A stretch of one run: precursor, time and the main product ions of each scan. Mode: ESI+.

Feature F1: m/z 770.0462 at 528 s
87.049 [315]
99.086 [367]
103.043 [313]
115.081 [280]
117.096 [999]
157.126 [336]
175.136 [928]
186.129 [357]
233.176 [630]
477.271 [302]
651.396 [359]
709.440 [354]
766.524 [404]
767.481 [302]

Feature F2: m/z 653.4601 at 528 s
99.086 [365]
115.081 [293]
117.096 [999]
133.091 [367]
166.096 [211]
175.138 [449]
177.118 [212]
233.177 [214]
389.250 [307]
447.292 [367]
505.335 [412]
552.534 [228]
563.379 [268]
641.373 [203]

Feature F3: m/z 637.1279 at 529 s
87.049 [400]
89.064 [401]
99.085 [315]
103.042 [320]
108.090 [340]
115.081 [414]
117.096 [999]
133.090 [537]
175.138 [605]
177.119 [411]
233.178 [365]
389.251 [447]
447.297 [447]
505.331 [528]

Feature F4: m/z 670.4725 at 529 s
99.085 [210]
117.096 [943]
157.108 [370]
175.137 [603]
233.178 [278]
313.201 [382]
331.212 [413]
371.243 [230]
389.251 [999]
447.293 [871]
448.299 [242]
505.338 [836]
563.376 [606]
621.420 [404]

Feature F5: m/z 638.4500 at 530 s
87.049 [237]
89.066 [267]
99.086 [376]
117.095 [999]
133.092 [439]
157.127 [383]
175.136 [441]
177.117 [269]
233.178 [342]
313.199 [261]
389.255 [449]
447.295 [425]
505.334 [260]
539.305 [249]

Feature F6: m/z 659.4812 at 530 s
99.085 [270]
108.092 [291]
115.081 [187]
117.096 [999]
133.091 [202]
157.128 [375]
175.137 [674]
233.178 [430]
313.203 [231]
389.254 [442]
447.293 [438]
505.333 [413]
563.376 [365]
621.421 [325]

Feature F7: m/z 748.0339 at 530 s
99.086 [237]
108.090 [183]
115.081 [211]
117.096 [356]
157.126 [234]
175.137 [438]
233.178 [224]
389.250 [156]
447.295 [148]
744.508 [147]
744.849 [867]
745.181 [999]
745.518 [728]
745.848 [325]

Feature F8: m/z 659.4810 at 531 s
87.050 [194]
99.086 [347]
108.091 [206]
115.080 [297]
117.096 [999]
157.125 [267]
175.137 [619]
233.178 [300]
313.203 [240]
389.252 [432]
447.295 [599]
505.338 [467]
563.383 [279]
621.423 [307]

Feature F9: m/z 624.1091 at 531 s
87.051 [116]
117.096 [342]
133.090 [170]
175.137 [232]
177.117 [151]
233.179 [130]
389.254 [176]
447.293 [202]
505.336 [104]
540.008 [108]
563.378 [118]
611.363 [118]
621.418 [126]
622.030 [999]

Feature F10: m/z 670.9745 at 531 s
99.085 [325]
117.096 [978]
157.112 [315]
157.124 [366]
175.137 [800]
186.127 [315]
313.201 [366]
331.212 [427]
389.255 [906]
447.295 [999]
505.337 [665]
563.379 [759]
621.420 [602]
669.438 [560]

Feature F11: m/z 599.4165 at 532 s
87.049 [294]
103.045 [254]
117.095 [587]
175.137 [644]
233.179 [249]
313.205 [248]
363.169 [263]
389.252 [406]
447.292 [471]
505.336 [374]
596.057 [755]
596.391 [999]
596.729 [528]
597.057 [252]

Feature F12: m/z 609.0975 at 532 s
87.050 [286]
89.066 [378]
99.086 [292]
115.080 [411]
117.096 [999]
133.090 [667]
175.138 [580]
177.114 [297]
233.177 [393]
313.200 [350]
389.252 [622]
447.290 [476]
505.337 [454]
563.379 [308]

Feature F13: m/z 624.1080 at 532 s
115.080 [117]
117.096 [323]
133.091 [118]
175.138 [216]
177.116 [127]
313.200 [126]
389.251 [208]
437.234 [112]
447.296 [244]
505.339 [177]
540.003 [128]
563.376 [130]
611.362 [119]
622.029 [999]

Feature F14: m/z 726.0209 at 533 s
99.086 [269]
115.080 [348]
117.059 [252]
117.096 [999]
157.127 [445]
175.136 [751]
233.179 [550]
291.220 [233]
313.202 [233]
389.219 [287]
389.253 [335]
447.267 [235]
563.342 [332]
679.424 [274]

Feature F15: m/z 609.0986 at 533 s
99.086 [315]
117.095 [999]
133.091 [322]
157.127 [349]
175.138 [646]
233.177 [317]
371.238 [316]
389.253 [523]
393.212 [332]
447.294 [434]
505.337 [547]
509.294 [361]
563.377 [418]
567.333 [251]

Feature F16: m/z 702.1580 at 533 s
89.066 [370]
99.085 [258]
115.080 [587]
117.096 [999]
133.091 [729]
157.127 [300]
175.136 [664]
177.117 [493]
233.179 [434]
393.206 [244]
683.424 [237]
699.459 [510]
699.961 [303]
699.980 [289]

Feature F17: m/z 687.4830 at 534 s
89.065 [522]
99.085 [400]
115.079 [428]
117.096 [999]
133.091 [838]
157.128 [271]
175.137 [619]
177.117 [451]
233.178 [332]
349.189 [240]
463.286 [245]
505.336 [256]
667.428 [253]
681.439 [254]

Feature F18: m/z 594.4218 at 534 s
87.048 [295]
99.085 [387]
115.081 [298]
117.096 [999]
133.090 [525]
157.126 [439]
175.138 [572]
331.213 [318]
349.185 [281]
389.253 [482]
447.290 [743]
505.337 [389]
563.377 [376]
581.350 [318]

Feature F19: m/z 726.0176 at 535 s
87.050 [351]
99.087 [290]
108.091 [260]
115.081 [515]
117.096 [999]
157.126 [451]
175.137 [983]
233.178 [719]
389.254 [303]
447.291 [360]
505.304 [247]
621.397 [251]
679.436 [258]
722.498 [332]

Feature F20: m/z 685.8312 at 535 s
87.050 [273]
89.066 [488]
99.085 [417]
115.080 [352]
117.096 [999]
133.091 [890]
157.127 [313]
175.137 [684]
177.116 [436]
233.181 [330]
389.246 [322]
477.304 [203]
505.323 [200]
683.428 [282]

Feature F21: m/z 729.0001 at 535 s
87.051 [257]
99.085 [297]
108.091 [285]
115.080 [364]
117.061 [242]
117.096 [999]
157.108 [372]
157.127 [605]
175.138 [918]
233.179 [505]
389.256 [348]
447.289 [405]
505.303 [286]
727.479 [280]

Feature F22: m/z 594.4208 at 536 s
117.096 [958]
133.089 [362]
157.128 [300]
175.136 [581]
233.179 [301]
313.203 [361]
331.210 [335]
349.187 [411]
389.252 [999]
447.292 [901]
465.266 [313]
505.334 [446]
563.374 [588]
581.352 [431]

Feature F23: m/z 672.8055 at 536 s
87.049 [108]
89.064 [125]
99.086 [136]
115.080 [103]
117.096 [310]
133.091 [269]
157.127 [142]
175.138 [205]
177.117 [168]
233.179 [115]
669.446 [202]
669.953 [187]
670.456 [999]
670.960 [699]

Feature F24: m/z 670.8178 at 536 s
87.050 [266]
89.065 [481]
99.086 [457]
117.096 [999]
133.091 [650]
157.127 [317]
175.136 [890]
177.117 [265]
233.180 [352]
389.253 [355]
447.296 [225]
505.339 [288]
563.375 [267]
565.361 [235]

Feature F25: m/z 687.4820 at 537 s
99.086 [383]
115.081 [276]
117.096 [999]
133.091 [542]
157.127 [297]
175.136 [658]
177.116 [339]
233.178 [364]
389.252 [219]
447.293 [315]
505.337 [326]
563.375 [214]
621.424 [284]
629.759 [198]

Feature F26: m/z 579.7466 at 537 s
99.084 [470]
115.080 [477]
117.096 [999]
133.091 [445]
175.136 [766]
313.200 [430]
331.211 [523]
363.200 [468]
389.251 [724]
421.242 [424]
447.294 [880]
454.285 [403]
505.334 [803]
537.326 [415]

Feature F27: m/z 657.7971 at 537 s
87.050 [287]
89.065 [282]
99.085 [271]
115.080 [335]
117.096 [999]
133.090 [590]
157.127 [245]
175.137 [497]
177.116 [281]
233.178 [246]
377.216 [169]
447.292 [190]
505.333 [203]
563.376 [180]

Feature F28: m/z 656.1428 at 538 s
87.049 [419]
89.064 [295]
99.086 [288]
115.080 [383]
117.096 [999]
133.091 [598]
144.080 [303]
157.127 [406]
175.137 [697]
177.117 [347]
233.179 [342]
477.306 [230]
505.333 [227]
563.376 [246]

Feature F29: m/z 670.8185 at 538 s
99.086 [330]
115.080 [414]
117.096 [999]
133.091 [489]
157.127 [345]
175.137 [767]
177.116 [365]
233.177 [316]
313.204 [333]
389.250 [359]
447.292 [575]
505.333 [475]
621.415 [275]
668.760 [267]

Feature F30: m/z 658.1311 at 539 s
87.050 [314]
89.065 [398]
99.085 [224]
115.081 [380]
117.096 [999]
133.090 [599]
144.082 [240]
157.127 [336]
175.137 [620]
177.117 [478]
389.253 [535]
447.295 [493]
505.333 [314]
563.381 [309]

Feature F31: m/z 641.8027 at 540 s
87.049 [381]
89.065 [311]
99.086 [274]
115.080 [280]
117.096 [999]
133.091 [489]
157.126 [320]
175.137 [640]
177.116 [554]
233.178 [243]
391.235 [232]
447.293 [329]
639.396 [399]
640.077 [268]

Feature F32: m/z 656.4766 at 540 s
87.049 [257]
89.065 [252]
99.085 [349]
108.091 [289]
117.095 [999]
133.090 [562]
157.128 [297]
175.137 [632]
177.117 [335]
233.178 [339]
389.250 [285]
447.291 [421]
505.338 [274]
563.380 [305]

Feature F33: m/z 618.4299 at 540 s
87.050 [303]
117.096 [999]
133.091 [314]
157.126 [293]
175.137 [673]
177.117 [242]
233.177 [430]
331.212 [263]
389.255 [423]
447.293 [535]
505.333 [291]
615.404 [674]
615.736 [643]
616.073 [495]

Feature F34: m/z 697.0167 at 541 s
99.086 [336]
115.080 [216]
117.096 [999]
157.126 [383]
175.137 [653]
233.178 [358]
313.202 [274]
331.213 [213]
389.252 [552]
447.294 [656]
505.336 [684]
563.378 [435]
621.419 [391]
679.456 [304]

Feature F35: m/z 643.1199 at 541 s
87.049 [364]
89.064 [309]
99.085 [355]
117.096 [999]
133.091 [636]
157.127 [290]
175.137 [856]
177.116 [490]
233.178 [423]
389.253 [617]
437.236 [297]
447.293 [431]
495.282 [281]
505.337 [411]

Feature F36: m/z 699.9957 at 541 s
117.096 [690]
157.107 [290]
157.126 [281]
175.137 [576]
233.179 [336]
313.200 [291]
389.253 [839]
447.296 [990]
505.336 [730]
563.378 [498]
621.417 [475]
679.460 [369]
698.116 [834]
698.450 [999]

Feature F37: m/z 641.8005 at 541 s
87.049 [317]
89.065 [349]
115.081 [261]
117.096 [999]
133.091 [515]
157.127 [338]
175.137 [637]
177.117 [339]
389.251 [310]
437.241 [259]
447.294 [486]
505.336 [376]
563.376 [265]
639.409 [347]

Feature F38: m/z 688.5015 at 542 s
99.086 [363]
108.090 [269]
115.081 [414]
117.096 [999]
133.091 [264]
157.127 [417]
175.136 [780]
233.179 [493]
389.251 [683]
447.295 [597]
505.336 [574]
563.378 [514]
621.419 [347]
679.460 [251]

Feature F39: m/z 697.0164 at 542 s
99.085 [259]
115.081 [347]
117.096 [999]
157.126 [354]
175.137 [850]
186.129 [305]
233.178 [522]
331.211 [301]
389.255 [653]
447.294 [688]
505.337 [644]
563.380 [619]
621.423 [452]
679.463 [331]

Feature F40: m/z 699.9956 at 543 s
117.096 [868]
133.091 [311]
175.137 [624]
233.179 [322]
313.201 [336]
331.212 [312]
389.253 [833]
447.296 [999]
505.337 [860]
563.378 [602]
621.418 [526]
679.462 [438]
698.117 [431]
698.450 [616]

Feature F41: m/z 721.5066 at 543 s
87.050 [263]
89.065 [276]
99.086 [341]
115.080 [310]
117.096 [999]
133.091 [612]
144.082 [246]
157.127 [376]
175.138 [651]
177.118 [443]
233.179 [317]
389.253 [179]
393.215 [172]
718.467 [163]

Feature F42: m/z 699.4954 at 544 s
115.080 [276]
117.096 [999]
133.091 [347]
157.108 [302]
157.127 [333]
175.137 [786]
233.179 [375]
313.202 [319]
389.255 [543]
447.295 [786]
505.336 [720]
563.378 [616]
621.419 [452]
679.460 [307]

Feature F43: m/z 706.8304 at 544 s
87.050 [238]
89.065 [381]
99.085 [423]
115.080 [328]
117.096 [999]
133.091 [739]
144.082 [251]
157.126 [340]
175.138 [688]
177.116 [336]
233.179 [312]
349.185 [194]
393.209 [189]
667.427 [243]

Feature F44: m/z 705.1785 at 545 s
87.050 [325]
89.066 [348]
99.087 [313]
115.081 [357]
117.096 [999]
133.091 [808]
157.126 [326]
175.137 [626]
177.117 [393]
184.078 [300]
233.178 [382]
463.293 [184]
551.338 [185]
681.441 [200]

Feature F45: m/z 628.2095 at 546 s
223.067 [612]
224.068 [121]
225.047 [282]
281.054 [104]
285.012 [399]
286.013 [113]
299.065 [581]
300.064 [135]
355.073 [999]
356.074 [349]
357.071 [176]
359.031 [259]
360.031 [91]
371.104 [207]

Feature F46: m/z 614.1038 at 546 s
99.085 [319]
117.096 [999]
133.090 [394]
175.137 [661]
177.116 [353]
233.179 [337]
349.184 [344]
355.073 [710]
389.252 [682]
447.291 [661]
465.270 [299]
505.333 [516]
563.376 [435]
581.352 [416]

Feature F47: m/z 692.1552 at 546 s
87.050 [300]
89.066 [369]
99.085 [474]
115.080 [403]
117.096 [999]
133.091 [560]
157.127 [495]
175.137 [878]
177.117 [447]
233.179 [388]
447.293 [269]
505.334 [288]
563.371 [234]
621.424 [213]

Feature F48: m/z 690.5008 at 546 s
87.049 [215]
89.065 [352]
99.086 [374]
115.080 [425]
117.095 [999]
133.090 [615]
157.126 [246]
175.137 [675]
177.116 [314]
233.178 [350]
389.251 [204]
447.290 [284]
505.330 [202]
681.437 [212]

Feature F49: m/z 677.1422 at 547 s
87.050 [432]
89.065 [441]
99.086 [417]
115.081 [481]
117.096 [999]
133.091 [691]
144.080 [275]
151.090 [252]
157.127 [421]
175.137 [728]
177.116 [513]
405.248 [323]
447.288 [291]
674.104 [285]

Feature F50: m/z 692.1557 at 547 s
87.050 [309]
89.065 [355]
99.086 [452]
115.080 [519]
117.096 [999]
133.090 [702]
157.126 [290]
175.137 [838]
177.115 [443]
233.178 [426]
389.253 [268]
447.287 [216]
505.336 [315]
563.374 [218]

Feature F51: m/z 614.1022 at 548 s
87.050 [292]
117.095 [999]
133.091 [344]
157.125 [308]
175.136 [567]
233.178 [289]
331.211 [309]
389.253 [564]
407.227 [336]
447.291 [667]
505.333 [516]
563.378 [452]
581.353 [381]
610.734 [384]

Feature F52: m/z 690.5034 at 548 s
87.050 [370]
89.066 [311]
99.085 [436]
115.080 [330]
117.096 [999]
133.090 [703]
157.126 [453]
175.136 [696]
177.117 [331]
233.179 [358]
389.254 [361]
447.292 [303]
505.335 [389]
688.778 [323]

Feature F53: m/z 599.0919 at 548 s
99.086 [348]
117.096 [929]
133.091 [608]
157.125 [351]
175.137 [713]
177.118 [329]
331.215 [338]
363.200 [399]
389.254 [999]
447.293 [865]
454.281 [344]
505.335 [649]
563.371 [386]
595.367 [393]

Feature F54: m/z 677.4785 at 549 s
87.049 [397]
89.065 [425]
99.086 [519]
115.081 [393]
117.096 [999]
133.090 [565]
144.081 [230]
157.127 [376]
175.137 [682]
177.117 [374]
233.180 [259]
393.213 [269]
447.291 [309]
505.333 [282]

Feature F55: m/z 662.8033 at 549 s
87.050 [332]
89.064 [396]
99.086 [530]
115.080 [518]
117.096 [999]
133.091 [788]
144.082 [280]
157.127 [503]
175.137 [850]
177.117 [461]
233.178 [379]
389.247 [317]
405.247 [288]
463.290 [296]

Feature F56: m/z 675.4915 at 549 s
87.049 [318]
89.065 [440]
99.086 [482]
115.079 [478]
117.095 [999]
133.091 [733]
144.082 [254]
157.128 [490]
175.137 [982]
177.117 [415]
233.178 [456]
389.253 [377]
447.292 [340]
505.337 [357]

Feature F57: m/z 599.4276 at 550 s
99.086 [450]
115.080 [363]
117.096 [999]
133.089 [342]
175.137 [749]
233.179 [467]
313.202 [474]
331.210 [398]
371.243 [411]
389.255 [677]
447.297 [749]
505.334 [701]
563.377 [516]
595.366 [421]

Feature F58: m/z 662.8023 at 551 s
87.050 [373]
89.065 [415]
99.085 [520]
115.080 [352]
117.096 [999]
133.091 [601]
157.127 [466]
175.138 [736]
177.115 [466]
233.178 [411]
389.251 [412]
447.294 [423]
505.332 [317]
621.423 [337]

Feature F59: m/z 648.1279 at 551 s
87.049 [257]
89.065 [263]
99.086 [247]
115.081 [298]
117.096 [999]
133.091 [466]
157.126 [349]
175.137 [659]
177.117 [333]
233.178 [415]
389.253 [299]
419.262 [277]
447.291 [288]
563.373 [256]

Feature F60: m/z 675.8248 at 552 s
117.096 [999]
133.091 [533]
157.126 [436]
175.137 [744]
233.178 [362]
389.253 [445]
447.294 [426]
505.338 [488]
563.380 [448]
597.350 [334]
621.420 [391]
673.437 [645]
673.772 [758]
674.106 [419]

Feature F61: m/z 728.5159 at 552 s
99.086 [260]
117.096 [999]
157.109 [261]
157.126 [269]
175.137 [610]
186.129 [309]
233.179 [362]
331.214 [297]
389.254 [655]
447.295 [908]
505.336 [703]
563.378 [668]
621.418 [520]
679.461 [374]

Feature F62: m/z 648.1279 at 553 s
87.050 [295]
89.065 [311]
99.086 [233]
115.080 [339]
117.096 [999]
133.091 [501]
157.127 [335]
175.137 [512]
177.115 [337]
233.178 [303]
389.254 [326]
447.295 [573]
505.333 [452]
621.422 [244]

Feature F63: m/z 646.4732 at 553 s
87.050 [280]
89.066 [292]
99.086 [376]
115.081 [334]
117.096 [999]
133.090 [596]
157.127 [467]
175.138 [725]
233.179 [331]
389.252 [400]
447.297 [360]
505.334 [408]
563.374 [275]
643.409 [286]

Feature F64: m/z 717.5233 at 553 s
87.050 [235]
99.086 [320]
108.091 [252]
115.080 [366]
117.096 [999]
133.091 [225]
157.126 [286]
175.137 [927]
233.179 [601]
389.254 [586]
447.297 [592]
505.339 [527]
563.379 [373]
621.415 [364]

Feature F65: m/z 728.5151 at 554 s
99.086 [344]
117.096 [972]
157.109 [370]
157.127 [307]
175.137 [638]
186.128 [413]
233.179 [427]
331.213 [418]
389.253 [749]
447.295 [963]
505.337 [999]
563.378 [685]
621.419 [539]
679.464 [470]

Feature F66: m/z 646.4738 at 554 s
87.050 [370]
115.081 [373]
117.095 [999]
133.090 [560]
157.127 [330]
175.138 [660]
233.178 [364]
389.251 [456]
447.295 [633]
505.336 [456]
563.378 [404]
621.418 [333]
625.374 [373]
644.424 [348]

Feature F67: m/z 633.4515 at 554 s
87.050 [293]
99.086 [359]
117.096 [999]
133.091 [736]
157.127 [283]
175.137 [760]
177.117 [347]
233.178 [348]
389.254 [381]
447.296 [399]
505.331 [417]
563.374 [328]
621.422 [283]
631.909 [305]

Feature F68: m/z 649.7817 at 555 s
99.086 [382]
117.096 [999]
133.090 [445]
157.126 [304]
175.137 [589]
233.178 [329]
389.255 [643]
393.212 [409]
447.296 [665]
505.336 [753]
563.377 [431]
567.338 [285]
621.421 [443]
625.378 [299]

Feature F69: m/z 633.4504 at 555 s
87.050 [317]
99.086 [347]
115.080 [485]
117.096 [999]
133.091 [529]
175.137 [685]
177.117 [335]
233.179 [453]
313.204 [302]
389.254 [494]
447.294 [614]
505.335 [577]
563.377 [492]
621.419 [366]

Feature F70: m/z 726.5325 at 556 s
87.049 [257]
99.086 [324]
115.080 [317]
117.096 [999]
133.091 [321]
157.127 [386]
175.138 [836]
233.179 [431]
389.254 [465]
447.296 [551]
505.336 [483]
563.376 [445]
621.421 [386]
679.461 [295]

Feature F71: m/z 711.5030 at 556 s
87.051 [227]
89.065 [367]
99.086 [413]
115.080 [349]
117.096 [999]
133.091 [635]
157.127 [327]
175.137 [644]
177.116 [357]
233.179 [293]
447.290 [200]
593.389 [209]
667.426 [179]
683.420 [188]

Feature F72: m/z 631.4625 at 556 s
115.082 [435]
117.096 [999]
133.090 [503]
175.137 [910]
233.179 [346]
349.186 [525]
389.251 [743]
447.295 [948]
505.336 [681]
563.378 [609]
581.352 [417]
621.413 [379]
629.414 [363]
629.749 [363]

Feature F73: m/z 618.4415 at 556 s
89.065 [262]
99.087 [372]
115.080 [271]
117.096 [999]
133.092 [606]
157.127 [368]
175.138 [663]
177.116 [335]
233.179 [341]
389.257 [488]
447.293 [549]
505.342 [463]
563.380 [314]
595.373 [258]

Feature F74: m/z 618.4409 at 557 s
87.050 [368]
89.066 [358]
99.086 [389]
115.080 [321]
117.096 [999]
133.091 [682]
157.127 [380]
175.137 [695]
177.117 [366]
233.179 [383]
389.256 [587]
447.298 [522]
505.338 [570]
563.377 [476]

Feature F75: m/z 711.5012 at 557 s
87.049 [283]
89.066 [352]
99.086 [420]
115.079 [430]
117.096 [999]
133.091 [682]
144.082 [246]
157.127 [383]
175.137 [808]
177.117 [350]
233.177 [381]
565.354 [209]
708.135 [235]
708.467 [232]

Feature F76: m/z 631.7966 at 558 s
99.086 [361]
115.081 [335]
117.096 [899]
133.091 [322]
175.137 [619]
389.253 [655]
447.294 [805]
505.337 [580]
563.375 [536]
581.354 [327]
621.418 [395]
629.410 [911]
629.747 [999]
630.080 [460]

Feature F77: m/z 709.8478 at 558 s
89.066 [226]
99.086 [338]
115.080 [324]
117.096 [999]
133.091 [571]
157.127 [388]
175.137 [788]
177.117 [421]
233.179 [465]
389.250 [260]
651.427 [269]
707.465 [479]
707.798 [346]
708.133 [286]

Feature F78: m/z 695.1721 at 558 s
87.050 [246]
89.066 [359]
99.086 [550]
115.080 [432]
117.095 [999]
133.091 [732]
157.127 [430]
175.137 [875]
177.117 [461]
233.178 [420]
449.270 [223]
463.294 [244]
693.117 [247]
693.456 [337]

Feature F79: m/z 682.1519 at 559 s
87.050 [282]
89.065 [491]
99.086 [486]
115.081 [555]
117.096 [999]
133.090 [707]
157.128 [507]
175.138 [590]
177.116 [428]
233.179 [386]
405.248 [259]
463.291 [345]
505.332 [350]
679.455 [372]

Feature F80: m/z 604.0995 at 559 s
99.087 [300]
117.096 [999]
133.091 [590]
157.128 [434]
175.138 [787]
233.178 [497]
313.201 [335]
389.254 [680]
447.295 [869]
461.293 [314]
491.318 [324]
505.334 [559]
551.341 [302]
563.378 [690]

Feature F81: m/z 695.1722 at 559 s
87.049 [455]
89.066 [385]
99.086 [470]
115.080 [363]
117.096 [999]
133.091 [728]
157.127 [445]
175.137 [713]
177.116 [364]
233.178 [387]
447.294 [308]
637.416 [272]
693.119 [245]
693.451 [283]

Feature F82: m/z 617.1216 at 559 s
115.080 [494]
117.096 [999]
133.091 [461]
157.127 [478]
175.138 [718]
233.179 [394]
331.210 [422]
389.255 [787]
447.296 [919]
505.333 [656]
563.380 [535]
595.369 [450]
614.735 [961]
615.070 [694]

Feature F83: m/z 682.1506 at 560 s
87.050 [305]
89.065 [377]
99.086 [408]
115.080 [344]
117.096 [999]
133.091 [620]
157.128 [394]
175.137 [608]
177.117 [311]
233.178 [384]
447.289 [269]
505.325 [230]
621.412 [228]
679.449 [285]

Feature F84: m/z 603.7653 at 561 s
115.081 [378]
117.096 [999]
133.090 [344]
175.137 [624]
233.179 [317]
313.201 [331]
331.213 [389]
377.218 [404]
389.255 [914]
447.294 [846]
493.304 [345]
505.334 [798]
551.345 [311]
563.375 [614]

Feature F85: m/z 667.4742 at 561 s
87.050 [558]
89.066 [315]
99.086 [501]
115.080 [512]
117.096 [999]
133.091 [708]
157.127 [500]
175.137 [992]
177.116 [385]
233.179 [466]
405.248 [313]
463.288 [297]
664.101 [373]
664.437 [437]

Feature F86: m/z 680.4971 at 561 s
87.049 [288]
99.086 [375]
115.080 [301]
117.095 [999]
133.092 [572]
157.127 [314]
175.137 [752]
177.116 [297]
233.178 [456]
447.293 [263]
505.334 [298]
563.378 [259]
678.442 [282]
678.779 [319]

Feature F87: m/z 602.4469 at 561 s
115.080 [289]
117.095 [775]
133.091 [349]
175.137 [530]
233.180 [404]
313.201 [434]
331.213 [333]
389.254 [999]
432.273 [321]
447.295 [919]
505.338 [615]
563.379 [472]
600.056 [463]
600.398 [452]

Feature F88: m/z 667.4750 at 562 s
87.049 [412]
89.065 [304]
99.086 [455]
115.081 [427]
117.096 [999]
133.091 [547]
157.127 [369]
175.137 [620]
177.117 [350]
233.178 [254]
419.263 [325]
477.303 [267]
651.430 [275]
664.439 [272]

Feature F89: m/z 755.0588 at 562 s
99.086 [266]
115.080 [297]
117.096 [939]
157.109 [295]
157.126 [451]
175.137 [999]
186.128 [369]
233.178 [512]
389.254 [518]
447.294 [739]
505.336 [607]
563.376 [506]
621.419 [441]
679.459 [339]

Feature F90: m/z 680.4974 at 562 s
115.081 [382]
117.096 [999]
133.090 [596]
157.126 [388]
175.137 [717]
177.116 [314]
233.177 [334]
389.252 [368]
447.294 [488]
505.336 [455]
563.380 [350]
678.108 [491]
678.444 [522]
678.775 [440]

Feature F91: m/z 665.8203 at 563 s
87.049 [415]
89.066 [231]
99.086 [340]
115.081 [304]
117.096 [999]
133.091 [576]
157.127 [420]
175.137 [694]
177.117 [255]
233.178 [312]
447.294 [280]
505.334 [299]
563.377 [261]
664.102 [236]

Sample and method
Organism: Mus musculus
Mass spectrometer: impact
Preparation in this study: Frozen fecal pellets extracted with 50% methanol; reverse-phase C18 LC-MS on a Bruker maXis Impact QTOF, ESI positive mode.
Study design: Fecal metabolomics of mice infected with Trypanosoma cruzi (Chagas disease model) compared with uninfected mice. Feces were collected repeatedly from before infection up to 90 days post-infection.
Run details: time: day 14 post-infection; method: LC-MS C18 positive ESI, maXis Impact; latitude and longitude as deposited: 32.84 N, 117.26 W; treatment: Trypanosoma cruzi infection (CL+Luc); material: feces; extract: 50% methanol; infection phase: post; health: Chagas disease (infected)
Repository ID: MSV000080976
